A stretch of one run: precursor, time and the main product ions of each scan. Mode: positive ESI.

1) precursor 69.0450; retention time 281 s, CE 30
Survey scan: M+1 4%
over 50%: m/z 69.0449

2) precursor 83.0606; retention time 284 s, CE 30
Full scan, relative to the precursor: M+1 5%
over 50%: m/z 83.0605
up to 4%: m/z 56.0499

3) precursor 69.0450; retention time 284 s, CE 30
over 50%: m/z 69.0449

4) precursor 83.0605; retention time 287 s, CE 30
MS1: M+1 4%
over 50%: m/z 83.0605
up to 4%: m/z 56.0499

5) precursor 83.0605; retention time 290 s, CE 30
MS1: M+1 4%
over 50%: m/z 83.0606
up to 4%: m/z 56.0499

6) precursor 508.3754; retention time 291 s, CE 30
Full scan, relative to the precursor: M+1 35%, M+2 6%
over 50%: m/z 59.0607

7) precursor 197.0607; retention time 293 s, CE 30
over 50%: m/z 96.0891

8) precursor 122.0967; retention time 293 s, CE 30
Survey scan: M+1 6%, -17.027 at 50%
over 50%: m/z 122.0967
up to 4%: m/z 79.0543

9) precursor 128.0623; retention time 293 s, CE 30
over 50%: m/z 128.0624
up to 4%: m/z 79.5590, 104.7640, 55.0639

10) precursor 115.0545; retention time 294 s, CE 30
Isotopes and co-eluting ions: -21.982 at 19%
over 50%: m/z 115.0546
up to 4%: m/z 50.4647, 65.3590, 60.0483

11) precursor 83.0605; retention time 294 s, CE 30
over 50%: m/z 83.0606
up to 4%: m/z 56.0499

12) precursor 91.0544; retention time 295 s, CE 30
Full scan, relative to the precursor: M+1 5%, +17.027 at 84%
over 50%: m/z 91.0544
4 to 15%: m/z 65.0388

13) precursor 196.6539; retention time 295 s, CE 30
over 50%: m/z 95.0857, 84.0446, 81.0699

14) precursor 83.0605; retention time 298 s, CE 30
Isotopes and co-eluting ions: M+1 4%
over 50%: m/z 83.0605
up to 4%: m/z 56.0499

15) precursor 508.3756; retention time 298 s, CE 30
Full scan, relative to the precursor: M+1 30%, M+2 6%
over 50%: m/z 59.0607

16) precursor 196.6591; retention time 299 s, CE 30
over 50%: m/z 84.0445, 81.0700, 95.0856

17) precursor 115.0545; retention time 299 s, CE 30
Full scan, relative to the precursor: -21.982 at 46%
over 50%: m/z 115.0545
4 to 15%: m/z 72.0811, 57.5996, 76.8176
up to 4%: m/z 83.7218, 60.2220

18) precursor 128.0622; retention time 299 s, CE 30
over 50%: m/z 128.0624
up to 4%: m/z 88.2419, 67.3633

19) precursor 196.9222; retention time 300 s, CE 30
over 50%: m/z 155.0860, 182.1085, 84.0446

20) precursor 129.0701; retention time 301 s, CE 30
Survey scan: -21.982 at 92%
over 50%: m/z 129.0706
4 to 15%: m/z 108.5983, 57.8760, 126.4544, 116.1877, 53.8494

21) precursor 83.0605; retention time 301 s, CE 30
over 50%: m/z 83.0605
up to 4%: m/z 56.0499

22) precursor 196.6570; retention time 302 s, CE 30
over 50%: m/z 95.0858, 84.0446, 81.0700

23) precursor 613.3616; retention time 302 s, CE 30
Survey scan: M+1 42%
over 50%: m/z 180.1023
4 to 15%: m/z 305.1871

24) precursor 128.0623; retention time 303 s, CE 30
over 50%: m/z 128.0622
4 to 15%: m/z 92.2983, 57.0455, 63.3434

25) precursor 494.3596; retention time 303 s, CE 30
over 50%: m/z 414.3429
15 to 50%: m/z 396.3294
4 to 15%: m/z 494.3629
up to 4%: m/z 134.0008

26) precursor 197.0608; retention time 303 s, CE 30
over 50%: m/z 84.0446, 96.0890

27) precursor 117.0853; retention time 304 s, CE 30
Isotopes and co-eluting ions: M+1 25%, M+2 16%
over 50%: m/z 117.0853
4 to 15%: m/z 89.0903
up to 4%: m/z 107.1010, 75.0633

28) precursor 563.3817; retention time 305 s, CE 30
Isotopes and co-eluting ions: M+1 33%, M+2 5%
over 50%: m/z 114.0665

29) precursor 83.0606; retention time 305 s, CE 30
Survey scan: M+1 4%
over 50%: m/z 83.0606
up to 4%: m/z 56.0499

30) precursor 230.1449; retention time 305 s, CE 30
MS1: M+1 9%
over 50%: m/z 117.0853, 114.0665

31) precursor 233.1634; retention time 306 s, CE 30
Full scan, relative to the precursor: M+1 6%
over 50%: m/z 117.0853

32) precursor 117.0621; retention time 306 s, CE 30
over 50%: m/z 89.0903
15 to 50%: m/z 107.1010
4 to 15%: m/z 75.0632

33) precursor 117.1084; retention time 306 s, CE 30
over 50%: m/z 89.0903
4 to 15%: m/z 75.0634, 107.1009

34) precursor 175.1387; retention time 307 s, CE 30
over 50%: m/z 59.0607
4 to 15%: m/z 117.0846

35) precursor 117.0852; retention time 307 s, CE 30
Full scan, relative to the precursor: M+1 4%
over 50%: m/z 117.0853
4 to 15%: m/z 89.0903
up to 4%: m/z 75.0635, 107.1007

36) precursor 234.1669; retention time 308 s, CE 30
over 50%: m/z 117.0853, 118.0894

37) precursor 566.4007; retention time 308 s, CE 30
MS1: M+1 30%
over 50%: m/z 117.0853

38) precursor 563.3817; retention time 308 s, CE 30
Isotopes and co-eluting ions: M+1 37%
over 50%: m/z 114.0665

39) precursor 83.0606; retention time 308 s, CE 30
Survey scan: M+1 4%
over 50%: m/z 83.0605
up to 4%: m/z 56.0499

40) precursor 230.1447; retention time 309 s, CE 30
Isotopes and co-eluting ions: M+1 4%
over 50%: m/z 114.0665, 117.0853, 230.1408

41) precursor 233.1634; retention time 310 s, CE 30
over 50%: m/z 117.0853
4 to 15%: m/z 160.0233, 142.9965, 216.0861

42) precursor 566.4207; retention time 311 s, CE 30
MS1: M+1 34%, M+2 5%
over 50%: m/z 59.0607, 117.0852

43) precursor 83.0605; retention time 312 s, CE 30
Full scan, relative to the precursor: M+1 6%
over 50%: m/z 83.0605
up to 4%: m/z 56.0498

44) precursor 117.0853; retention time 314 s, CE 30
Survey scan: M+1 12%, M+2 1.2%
over 50%: m/z 117.0853
4 to 15%: m/z 89.0904
up to 4%: m/z 107.1010, 75.0634

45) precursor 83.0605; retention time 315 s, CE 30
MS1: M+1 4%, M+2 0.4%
over 50%: m/z 83.0606
up to 4%: m/z 56.0499

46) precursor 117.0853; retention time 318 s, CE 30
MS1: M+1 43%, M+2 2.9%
over 50%: m/z 117.0853
4 to 15%: m/z 89.0903
up to 4%: m/z 107.1010, 51.6178

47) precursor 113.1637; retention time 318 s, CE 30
over 50%: m/z 96.0812
15 to 50%: m/z 70.0652, 66.9238

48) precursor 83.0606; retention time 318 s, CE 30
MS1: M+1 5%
over 50%: m/z 83.0606
up to 4%: m/z 56.0499

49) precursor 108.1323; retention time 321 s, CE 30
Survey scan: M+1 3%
over 50%: m/z 108.1323
4 to 15%: m/z 60.0811, 61.0874
up to 4%: m/z 58.0655, 59.0734

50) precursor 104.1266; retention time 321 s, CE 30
over 50%: m/z 60.0811
4 to 15%: m/z 58.0655
up to 4%: m/z 59.0733

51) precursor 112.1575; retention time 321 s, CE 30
over 50%: m/z 70.9477, 62.9719, 108.9979

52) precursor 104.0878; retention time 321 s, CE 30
over 50%: m/z 60.0811
4 to 15%: m/z 58.0655

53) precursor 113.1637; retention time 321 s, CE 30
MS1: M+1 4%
over 50%: m/z 113.1637
15 to 50%: m/z 69.1375
up to 4%: m/z 66.1156

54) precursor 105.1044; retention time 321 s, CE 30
over 50%: m/z 61.0844, 60.0811
4 to 15%: m/z 59.0688, 58.0655

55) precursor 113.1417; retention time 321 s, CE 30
over 50%: m/z 69.1375
4 to 15%: m/z 66.1156, 113.1447

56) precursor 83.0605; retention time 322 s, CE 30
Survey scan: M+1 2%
over 50%: m/z 83.0605
up to 4%: m/z 56.0498

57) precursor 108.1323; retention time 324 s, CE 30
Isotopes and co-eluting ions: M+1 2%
over 50%: m/z 108.1323
4 to 15%: m/z 60.0811, 61.0873
up to 4%: m/z 58.0655, 59.0733

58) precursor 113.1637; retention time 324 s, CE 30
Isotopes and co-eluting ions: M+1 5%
over 50%: m/z 98.1149, 50.0414

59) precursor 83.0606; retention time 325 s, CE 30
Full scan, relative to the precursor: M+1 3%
over 50%: m/z 83.0605
up to 4%: m/z 56.0499

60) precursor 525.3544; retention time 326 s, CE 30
over 50%: m/z 184.0739
15 to 50%: m/z 185.0774
4 to 15%: m/z 86.0966
up to 4%: m/z 337.2535, 125.0003, 233.1657

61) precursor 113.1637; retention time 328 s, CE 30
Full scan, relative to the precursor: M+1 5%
over 50%: m/z 70.0653, 96.0809
15 to 50%: m/z 104.0102, 101.0522

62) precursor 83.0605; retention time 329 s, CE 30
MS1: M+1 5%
over 50%: m/z 83.0605
up to 4%: m/z 56.0499

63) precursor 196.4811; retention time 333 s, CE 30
over 50%: m/z 84.0447, 95.0857, 81.0701

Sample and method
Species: Homo sapiens
Mass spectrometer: Thermo Q Exactive Plus Orbitrap
Material: jejunum lumen supernatant
Method: HILIC, positive mode
Time: time point 3
Sample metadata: factor: Time point 3
Data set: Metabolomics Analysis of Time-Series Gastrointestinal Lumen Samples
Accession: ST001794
